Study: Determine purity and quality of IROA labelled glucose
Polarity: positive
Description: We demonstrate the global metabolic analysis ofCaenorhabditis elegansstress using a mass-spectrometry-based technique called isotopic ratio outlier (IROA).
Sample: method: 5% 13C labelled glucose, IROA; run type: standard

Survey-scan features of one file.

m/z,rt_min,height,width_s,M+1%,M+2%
122.060,0.40,3.7e5,42,-,-
152.115,0.40,1.3e5,5,-,-
213.160,0.40,2.2e5,42,-,-
117.103,0.40,2.0e5,45,-,-
202.115,0.40,1.5e5,3,-,-
201.998,0.40,1.3e5,3,-,-
130.017,0.40,1.3e5,3,-,-
133.064,0.41,3.2e5,4,-,-
257.147,0.41,2.6e5,35,-,-
108.081,0.41,1.9e5,7,-,-
193.100,0.41,1.8e5,16,-,-
118.049,0.41,2.5e5,45,-,-
172.153,0.41,2.4e5,44,-,-
164.994,0.42,3.6e5,42,-,-
99.014,0.42,1.7e5,8,-,-
133.043,0.42,1.3e5,5,-,-
178.002,0.42,1.3e5,3,-,-
160.078,0.43,1.3e5,5,-,-
129.055,0.43,6.8e5,20,-,-
133.064,0.43,3.1e5,5,-,-
102.049,0.43,1.7e5,4,-,-
137.091,0.43,1.6e5,10,-,-
159.117,0.43,1.3e5,3,-,-
157.159,0.44,1.7e5,19,-,-
112.076,0.44,1.6e5,5,-,-
355.070,0.44,1.5e5,20,-,-
196.045,0.44,1.4e5,5,-,-
184.485,0.44,1.4e5,3,-,-
201.185,0.44,1.3e5,3,-,-
151.090,0.45,2.0e5,3,-,-
88.525,0.45,1.4e5,5,-,-
130.017,0.45,1.3e5,3,-,-
151.064,0.46,2.3e5,11,-,-
171.174,0.47,1.7e5,14,-,-
225.911,0.47,1.5e5,2,-,-
202.115,0.47,1.4e5,2,-,-
217.960,0.47,2.5e5,42,-,-
145.059,0.48,1.7e5,16,-,-
150.027,0.48,1.6e5,6,-,-
519.139,0.48,1.5e5,7,-,-
111.039,0.48,1.4e5,3,-,-
91.047,0.50,1.4e5,4,-,-
145.087,0.50,1.7e5,8,-,-
136.039,0.50,1.5e5,5,-,-
197.103,0.50,1.4e5,7,-,-
199.928,0.50,1.3e5,4,-,-
163.097,0.51,1.7e5,38,-,-
114.055,0.51,1.4e5,6,-,-
146.997,0.52,1.3e5,6,-,-
133.064,0.52,3.2e5,4,-,-
194.175,0.52,1.6e5,4,-,-
130.050,0.52,1.6e5,32,-,-
129.064,0.52,1.6e5,2,-,-
112.956,0.53,1.5e5,11,-,-
83.038,0.53,1.4e5,5,-,-
108.081,0.53,1.4e5,6,-,-
169.977,0.54,3.1e5,34,-,-
151.064,0.54,2.6e5,9,-,-
162.967,0.54,1.5e5,4,-,-
208.944,0.55,2.2e5,29,-,-
138.136,0.55,1.4e5,4,-,-
151.065,0.56,1.8e5,3,-,-
167.056,0.56,1.8e5,9,-,-
133.055,0.56,1.6e5,6,-,-
143.071,0.56,1.3e5,10,-,-
112.076,0.56,1.3e5,5,-,-
133.064,0.57,3.0e5,2,-,-
332.279,0.57,1.7e5,22,-,-
437.346,0.58,2.6e5,32,-,-
236.939,0.58,2.1e5,31,-,-
194.175,0.59,1.6e5,5,-,-
186.956,0.59,7.6e5,32,-,-
125.964,0.59,3.8e5,24,-,-
87.063,0.60,1.4e5,13,-,-
117.935,0.60,2.0e5,22,-,-
156.973,0.61,5.7e5,32,-,-
133.044,0.61,1.4e5,2,-,-
128.082,0.61,1.4e5,6,-,-
137.091,0.61,1.3e5,6,-,-
199.988,0.61,4.6e5,34,-,-
226.955,0.61,1.6e5,20,-,-
151.119,0.61,1.3e5,20,-,-
112.956,0.62,1.4e5,6,-,-
186.185,0.63,1.8e5,28,-,-
199.206,0.63,1.6e5,19,-,-
151.089,0.64,1.7e5,4,-,-
133.076,0.64,1.6e5,3,-,-
138.136,0.64,1.6e5,2,-,-
299.126,0.64,1.4e5,16,-,-
146.961,0.64,6.9e5,31,-,-
128.971,0.65,3.2e5,31,-,-
160.970,0.65,1.5e5,3,-,-
95.050,0.65,1.5e5,8,-,-
284.153,0.65,1.4e5,13,-,-
114.967,0.65,1.3e5,2,-,-
108.081,0.65,1.3e5,3,-,-
176.972,0.65,9.1e5,32,-,-
180.159,0.65,3.4e5,30,-,-
135.945,0.65,3.1e5,32,-,-
231.145,0.65,2.6e5,26,-,-
97.515,0.65,1.6e5,3,-,-
202.115,0.65,1.5e5,9,-,-
133.064,0.66,3.8e5,9,-,-
102.049,0.66,1.9e5,4,-,-
176.073,0.66,1.9e5,11,-,-
131.967,0.66,1.4e5,3,-,-
145.134,0.66,1.9e5,32,-,-
104.050,0.66,1.6e5,2,-,-
151.064,0.67,2.1e5,12,-,-
146.982,0.67,3.1e5,30,-,-
262.238,0.67,2.1e5,29,-,-
105.034,0.67,1.8e5,28,-,-
112.121,0.67,1.4e5,2,-,-
126.956,0.68,2.1e5,31,-,-
214.138,0.68,1.8e5,25,-,-
121.029,0.68,1.6e5,17,-,-
120.533,0.68,3.2e5,4,-,-
127.034,0.68,2.2e5,4,-,-
96.021,0.69,1.1e6,4,-,-
93.016,0.69,5.3e5,3,-,-
116.534,0.69,5.2e5,3,-,-
111.040,0.69,4.4e5,5,-,-
125.547,0.69,4.0e5,3,-,-
243.922,0.69,3.0e5,4,-,-
146.030,0.69,2.8e5,4,-,-
105.004,0.69,2.5e5,3,-,-
137.055,0.69,2.3e5,2,-,-
89.940,0.69,2.0e5,26,-,-
101.528,0.69,1.9e5,2,-,-
83.038,0.69,1.1e6,2,-,-
129.020,0.69,1.0e6,3,-,-
92.523,0.69,9.7e5,3,-,-
100.025,0.69,8.6e5,4,-,-
111.528,0.69,8.0e5,4,-,-
97.992,0.69,7.3e5,4,-,-
113.986,0.69,6.8e5,4,-,-
100.983,0.69,6.8e5,4,-,-
96.531,0.69,6.7e5,4,-,-
113.023,0.69,6.3e5,4,-,-
73.532,0.69,5.9e5,3,-,-
71.030,0.69,5.4e5,3,-,-
253.033,0.69,5.1e5,4,-,-
100.033,0.69,5.0e5,4,-,-
178.002,0.69,4.7e5,3,-,-
214.918,0.69,4.1e5,2,-,-
255.066,0.69,4.1e5,4,-,-
123.035,0.69,3.8e5,4,-,-
270.040,0.69,3.8e5,4,-,-
107.951,0.69,3.6e5,31,-,-
165.557,0.69,3.3e5,4,-,-
142.009,0.69,3.3e5,4,-,-
118.029,0.69,3.3e5,4,-,-
232.928,0.69,3.2e5,3,-,-
107.529,0.69,2.9e5,3,-,-
130.532,0.69,2.9e5,3,-,-
80.016,0.69,2.7e5,4,-,-
144.992,0.69,2.7e5,4,-,-
118.993,0.69,2.6e5,4,-,-
149.953,0.69,2.6e5,4,-,-
102.522,0.69,2.6e5,2,-,-
205.563,0.69,2.6e5,4,-,-
208.191,0.69,2.6e5,38,-,-
209.015,0.69,2.6e5,4,-,-
90.020,0.69,2.4e5,4,-,-
228.914,0.69,2.3e5,4,-,-
86.993,0.69,2.3e5,3,-,-
246.170,0.69,2.1e5,38,-,-
175.050,0.69,2.0e5,2,-,-
83.518,0.69,1.8e5,2,-,-
129.537,0.69,1.7e5,2,-,-
131.033,0.70,1.0e6,3,-,-
82.014,0.70,7.3e5,4,-,-
70.515,0.70,6.9e5,3,-,-
197.059,0.70,5.3e5,4,-,-
123.041,0.70,5.3e5,3,-,-
82.023,0.70,4.9e5,3,-,-
102.536,0.70,4.8e5,4,-,-
88.525,0.70,4.2e5,4,-,-
129.979,0.70,4.1e5,4,-,-
144.542,0.70,4.1e5,3,-,-
134.552,0.70,3.9e5,4,-,-
225.911,0.70,3.8e5,3,-,-
136.039,0.70,3.5e5,3,-,-
79.517,0.70,3.3e5,4,-,-
131.996,0.70,3.2e5,3,-,-
124.029,0.70,3.2e5,4,-,-
120.981,0.70,3.1e5,3,-,-
121.526,0.70,3.0e5,4,-,-
86.026,0.70,3.0e5,3,-,-
104.524,0.70,2.9e5,4,-,-
91.524,0.70,2.9e5,3,-,-
108.549,0.70,2.8e5,3,-,-
176.013,0.70,2.5e5,7,-,-
97.534,0.70,2.1e5,2,-,-
80.518,0.70,1.9e5,2,-,-
179.023,0.70,1.9e5,3,-,-
112.521,0.70,1.8e5,3,-,-
81.015,0.71,9.8e5,4,-,-
124.531,0.71,9.5e5,4,-,-
87.526,0.71,9.2e5,4,-,-
105.026,0.71,8.7e5,4,-,-
436.342,0.71,8.5e5,30,-,-
153.547,0.71,5.6e5,4,-,-
146.997,0.71,5.4e5,4,-,-
99.034,0.71,5.3e5,4,-,-
91.025,0.71,4.4e5,4,-,-
146.988,0.71,4.0e5,4,-,-
72.010,0.71,3.6e5,3,-,-
163.010,0.71,3.2e5,4,-,-
151.546,0.71,2.6e5,4,-,-
104.018,0.71,2.3e5,2,-,-
159.138,0.71,1.8e5,6,-,-
115.525,0.71,1.7e5,3,-,-
186.026,0.71,1.7e5,2,-,-
206.064,0.71,4.5e5,4,-,-
108.039,0.71,3.4e5,4,-,-
101.080,0.71,2.8e5,30,-,-
159.543,0.71,2.5e5,4,-,-
196.557,0.71,2.2e5,4,-,-
159.962,0.71,1.9e5,29,-,-
118.943,0.71,1.7e5,7,-,-
75.036,0.71,1.5e5,2,-,-
171.174,0.72,1.4e5,3,-,-
159.965,0.72,1.7e5,2,-,-
190.090,0.72,1.7e5,6,-,-
156.966,0.73,5.1e5,32,-,-
97.008,0.73,1.9e5,42,-,-
145.059,0.73,1.7e5,2,-,-
195.993,0.73,1.6e5,2,-,-
141.983,0.73,1.6e5,2,-,-
151.076,0.73,2.2e5,7,-,-
149.082,0.74,1.5e5,4,-,-
152.947,0.75,7.1e5,4,-,-
309.203,0.75,2.9e5,4,-,-
170.958,0.75,2.4e5,3,-,-
146.042,0.76,4.0e5,4,-,-
356.909,0.76,4.0e5,3,-,-
206.054,0.76,3.3e5,3,-,-
151.016,0.76,3.0e5,2,-,-
230.051,0.76,2.8e5,3,-,-
155.068,0.76,1.5e5,3,-,-
242.925,0.76,8.6e5,2,-,-
189.056,0.76,7.1e5,3,-,-
702.864,0.76,6.2e5,2,-,-
634.877,0.76,5.9e5,2,-,-
193.131,0.76,5.5e5,4,-,-
770.852,0.76,4.9e5,2,-,-
241.068,0.76,4.7e5,4,-,-
170.962,0.76,4.3e5,3,-,-
206.081,0.76,3.4e5,3,-,-
424.897,0.76,3.3e5,2,-,-
251.125,0.76,3.3e5,4,-,-
237.068,0.76,3.2e5,4,-,-
213.146,0.76,3.1e5,4,-,-
253.910,0.76,2.5e5,3,-,-
116.031,0.76,2.5e5,3,-,-
250.099,0.76,2.4e5,3,-,-
275.892,0.76,2.4e5,2,-,-
144.053,0.76,2.3e5,3,-,-
216.919,0.76,2.3e5,2,-,-
217.069,0.76,2.1e5,3,-,-
372.882,0.76,1.9e5,2,-,-
492.884,0.76,1.8e5,2,-,-
174.938,0.76,1.7e5,1,-,-
221.074,0.76,1.7e5,3,-,-
174.064,0.76,1.6e5,2,-,-
237.095,0.76,1.4e5,2,-,-
162.064,0.77,1.1e6,4,-,-
231.055,0.77,1.1e6,3,-,-
207.057,0.77,1.1e6,4,-,-
193.078,0.77,1.0e6,4,-,-
566.889,0.77,7.8e5,2,-,-
138.013,0.77,7.6e5,3,-,-
141.089,0.77,7.3e5,4,-,-
177.055,0.77,7.1e5,4,-,-
304.894,0.77,5.6e5,3,-,-
160.048,0.77,5.5e5,3,-,-
198.957,0.77,4.7e5,3,-,-
225.915,0.77,4.6e5,3,-,-
838.839,0.77,4.3e5,2,-,-
175.067,0.77,4.2e5,4,-,-
236.907,0.77,4.2e5,3,-,-
224.043,0.77,4.1e5,4,-,-
253.090,0.77,4.0e5,4,-,-
238.071,0.77,3.8e5,4,-,-
162.907,0.77,3.5e5,3,-,-
215.052,0.77,3.4e5,4,-,-
196.962,0.77,3.4e5,3,-,-
122.994,0.77,3.1e5,3,-,-
237.146,0.77,3.1e5,3,-,-
210.073,0.77,2.9e5,4,-,-
161.061,0.77,2.9e5,4,-,-
184.889,0.77,2.8e5,2,-,-
222.076,0.77,2.8e5,4,-,-
189.047,0.77,2.8e5,3,-,-
106.951,0.77,2.4e5,2,-,-
193.066,0.77,2.3e5,3,-,-
252.087,0.77,2.2e5,2,-,-
213.044,0.77,2.1e5,2,-,-
440.869,0.77,1.9e5,2,-,-
142.967,0.77,1.7e5,5,-,-
106.999,0.77,1.6e5,2,-,-
176.043,0.77,1.6e5,3,-,-
429.241,0.77,1.6e5,2,-,-
258.958,0.77,1.4e5,2,-,-
393.083,0.77,1.4e5,1,-,-
306.937,0.77,1.4e5,1,-,-
195.033,0.77,1.3e5,1,-,-
172.048,0.77,6.2e5,4,-,-
120.003,0.77,3.4e5,3,-,-
414.270,0.77,3.1e5,4,-,-
192.074,0.77,3.1e5,3,-,-
197.115,0.77,1.8e5,3,-,-
277.060,0.77,1.7e5,2,-,-
167.056,0.77,1.5e5,2,-,-
235.079,0.77,1.4e5,2,-,-
163.097,0.77,1.4e5,4,-,-
202.069,0.78,6.5e5,3,-,-
158.040,0.78,1.7e5,2,-,-
266.925,0.79,4.0e5,2,-,-
238.930,0.79,3.2e5,2,-,-
88.024,0.79,1.0e6,2,-,-
261.946,0.79,3.6e5,2,-,-
133.064,0.79,2.6e5,4,-,-
155.974,0.80,4.2e5,2,-,-
232.918,0.80,3.7e5,1,-,-
130.526,0.80,9.5e5,1,-,-
128.023,0.80,8.5e5,1,-,-
174.969,0.80,7.8e5,3,-,-
323.012,0.80,7.3e5,1,-,-
191.039,0.80,6.4e5,3,-,-
119.018,0.80,4.0e5,2,-,-
199.026,0.81,1.0e6,2,-,-
221.025,0.81,8.0e5,4,-,-
414.046,0.81,7.7e5,2,-,-
295.006,0.81,7.0e5,2,-,-
209.532,0.81,5.0e5,2,-,-
387.099,0.81,4.9e5,2,-,-
411.926,0.81,4.7e5,2,-,-
191.540,0.81,4.6e5,2,-,-
163.076,0.81,2.2e5,5,-,-
406.102,0.81,1.0e6,2,-,-
332.967,0.81,9.3e5,2,-,-
300.561,0.81,7.4e5,9,-,-
415.049,0.81,6.7e5,2,-,-
297.565,0.81,6.6e5,3,-,-
154.967,0.81,6.2e5,3,-,-
297.065,0.81,5.9e5,3,-,-
203.361,0.81,4.6e5,4,-,-
325.071,0.81,4.4e5,2,-,-
179.107,0.81,2.8e5,4,-,-
202.823,0.82,9.0e5,2,-,-
222.067,0.82,8.7e5,2,-,-
380.107,0.82,7.9e5,9,-,-
199.527,0.82,6.6e5,2,-,-
293.588,0.82,6.5e5,2,-,-
202.745,0.82,4.1e5,3,-,-
181.080,0.82,3.9e5,4,-,-
292.072,0.82,3.6e5,2,-,-
222.027,0.82,2.8e5,1,-,-
203.285,0.82,7.6e5,2,-,-
300.059,0.82,7.5e5,3,-,-
389.136,0.82,6.8e5,3,-,-
220.081,0.82,4.3e5,2,-,-
505.195,0.82,3.5e5,3,-,-
202.656,0.83,9.0e5,3,-,-
203.282,0.83,9.0e5,3,-,-
134.045,0.83,6.7e5,3,-,-
127.033,0.83,6.1e5,4,-,-
441.100,0.83,7.0e5,3,-,-
370.170,0.83,6.1e5,5,-,-
295.112,0.83,5.1e5,2,-,-
268.103,0.83,4.2e5,2,-,-
143.031,0.84,7.6e5,3,-,-
528.161,0.84,7.3e5,3,-,-
424.093,0.84,6.6e5,2,-,-
527.158,0.84,6.4e5,4,-,-
148.057,0.84,5.7e5,4,-,-
279.090,0.84,5.0e5,3,-,-
129.043,0.84,1.1e6,4,-,-
206.093,0.84,1.0e6,5,-,-
243.026,0.84,9.7e5,2,-,-
423.089,0.84,9.6e5,3,-,-
308.105,0.84,9.6e5,3,-,-
487.165,0.84,8.8e5,4,-,-
347.094,0.84,7.4e5,2,-,-
297.101,0.84,6.8e5,4,-,-
136.062,0.84,5.3e5,7,-,-
348.129,0.84,4.1e5,1,-,-
202.071,0.84,2.3e5,2,-,-
211.059,0.85,1.0e6,3,-,-
162.048,0.85,7.7e5,4,-,-
83.013,0.85,6.9e5,4,-,-
542.644,0.85,6.8e5,6,-,-
120.037,0.85,6.1e5,5,-,-
344.126,0.85,4.9e5,3,-,-
442.103,0.85,4.8e5,3,-,-
173.021,0.85,3.9e5,2,-,-
187.060,0.85,1.1e6,3,-,-
230.074,0.85,1.1e6,3,-,-
